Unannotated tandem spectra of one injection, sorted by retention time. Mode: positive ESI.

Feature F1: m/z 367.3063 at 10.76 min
[95.083  29; 108.092  27; 109.100  47; 133.093  45; 137.134  41; 149.134  33; 157.095  36; 161.131  31; 163.148  35; 165.164  33; 175.114  28; 175.143  39; 179.179  31; 291.297  29; 315.303  45; 351.311  31; 365.287  642; 367.303  999]

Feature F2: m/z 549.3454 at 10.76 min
[137.130  89; 161.061  172; 167.066  94; 179.070  110; 189.053  74; 193.160  80; 205.122  52; 207.069  133; 225.076  154; 226.075  77; 237.120  86; 377.193  73; 469.352  52; 489.319  58; 497.522  80; 509.384  82; 512.415  58; 529.499  62; 531.441  50; 533.338  69; 547.342  175; 547.376  155; 547.421  210; 547.492  56; 549.339  999]

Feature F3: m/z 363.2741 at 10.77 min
[95.086  129; 107.086  195; 110.103  92; 119.080  78; 121.104  78; 128.067  85; 130.076  80; 133.103  94; 137.040  131; 149.020  146; 149.136  86; 150.028  134; 159.117  82; 161.048  88; 161.131  145; 163.146  105; 174.136  88; 191.094  128; 191.178  151; 231.202  129; 233.224  112; 253.162  94; 273.254  111; 313.284  78; 315.307  117; 361.142  82; 361.334  135; 363.272  999]

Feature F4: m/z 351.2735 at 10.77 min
[92.937  467; 95.089  352; 111.118  316; 121.099  755; 123.118  352; 149.138  302; 155.093  453; 163.150  503; 165.165  288; 187.220  453; 199.154  481; 277.287  338; 303.314  841; 322.654  446; 331.300  582; 348.325  467; 349.184  934; 349.304  352; 349.331  661; 351.271  999]

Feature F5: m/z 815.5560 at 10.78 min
[109.104  6; 377.291  6; 379.310  5; 401.288  5; 423.272  9; 425.300  7; 441.284  6; 461.365  5; 464.249  7; 533.298  7; 551.306  14; 577.308  11; 578.332  7; 595.328  13; 743.531  8; 744.523  9; 771.519  75; 772.523  51; 773.528  14; 787.548  17; 788.562  6; 797.536  107; 797.670  6; 798.544  59; 799.540  11; 800.540  6; 813.536  9; 815.548  999]

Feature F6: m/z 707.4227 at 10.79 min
[233.181  61; 240.092  57; 273.049  61; 335.218  52; 343.294  85; 354.281  62; 355.302  74; 365.287  122; 366.292  77; 367.299  130; 368.319  82; 377.285  67; 379.297  102; 425.283  111; 522.201  56; 522.297  71; 594.318  82; 595.326  222; 596.332  63; 663.396  104; 664.403  96; 689.399  212; 690.404  77; 690.463  76; 704.480  74; 705.402  234; 705.479  74; 707.416  999]

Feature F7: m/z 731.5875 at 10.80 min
[116.032  322; 135.046  453; 180.027  489; 188.056  440; 197.192  359; 198.040  306; 275.208  355; 353.206  281; 353.359  440; 355.299  326; 363.273  273; 365.288  759; 366.296  306; 367.300  416; 375.267  342; 377.282  657; 378.287  285; 379.300  999; 380.303  322; 381.326  367; 387.270  383; 389.290  938; 391.302  632; 408.239  273; 427.261  273; 728.493  294; 728.985  351; 729.560  477]

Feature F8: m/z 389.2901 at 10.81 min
[105.071  50; 107.085  65; 119.086  66; 121.100  124; 147.029  50; 147.115  80; 149.023  142; 149.130  76; 151.058  62; 151.150  52; 153.043  54; 159.113  88; 161.131  90; 163.057  160; 163.149  51; 175.056  58; 175.149  59; 177.069  60; 177.161  88; 187.148  92; 201.162  64; 203.091  80; 203.175  54; 205.104  51; 217.103  80; 341.319  62; 387.271  352; 389.286  999]

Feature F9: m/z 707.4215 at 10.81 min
[121.101  67; 175.129  59; 228.143  59; 329.077  58; 341.284  96; 343.311  79; 353.292  97; 355.304  116; 364.272  73; 365.286  130; 366.285  46; 367.310  103; 507.272  50; 594.313  71; 595.252  55; 595.327  226; 596.332  195; 661.414  50; 663.387  149; 664.395  153; 665.382  71; 689.405  178; 690.408  140; 691.428  57; 704.449  73; 705.405  311; 705.485  49; 707.415  999]

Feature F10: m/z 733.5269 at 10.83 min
[96.040  123; 180.030  120; 188.054  104; 198.037  251; 215.066  179; 265.221  137; 272.262  145; 275.199  130; 294.217  109; 355.295  164; 362.233  140; 363.234  110; 365.285  343; 367.299  169; 375.262  116; 377.287  529; 379.299  289; 380.302  104; 389.279  226; 391.299  296; 392.299  151; 407.260  200; 553.283  113; 715.508  157; 716.517  203; 731.435  126; 731.478  145; 733.520  999]

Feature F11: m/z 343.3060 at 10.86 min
[95.083  106; 109.099  36; 111.114  43; 115.089  52; 143.085  52; 165.166  51; 291.309  36; 301.673  54; 341.285  278; 341.360  36; 343.302  999]

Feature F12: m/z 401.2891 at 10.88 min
[93.070  95; 133.099  85; 143.085  97; 145.103  84; 147.118  99; 149.096  84; 149.136  74; 157.100  92; 159.115  104; 161.039  101; 163.060  79; 175.109  102; 190.080  82; 213.161  93; 217.176  89; 229.158  77; 244.224  83; 253.193  92; 363.273  128; 367.330  176; 381.313  78; 383.266  85; 383.332  245; 385.343  236; 386.350  174; 391.876  72; 399.269  556; 401.286  999]

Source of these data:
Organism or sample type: Cyanobacteria
Acquired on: maXis
Study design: A crude extract library of field-collected marine cyanobacteria from Panama and the Red Sea, profiled by LC-MS/MS for natural product discovery. Each run is a different field collection, with no designed comparison between groups.
Preparation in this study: Crude extracts of field-collected cyanobacteria analysed by LC-MS/MS on a Bruker maXis instrument.
Method: maXis LC-MS/MS
Material: field-collected marine cyanobacteria crude extract
Project: Marine Cyanobacteria of Panamanian and Red Sea Origin
Repository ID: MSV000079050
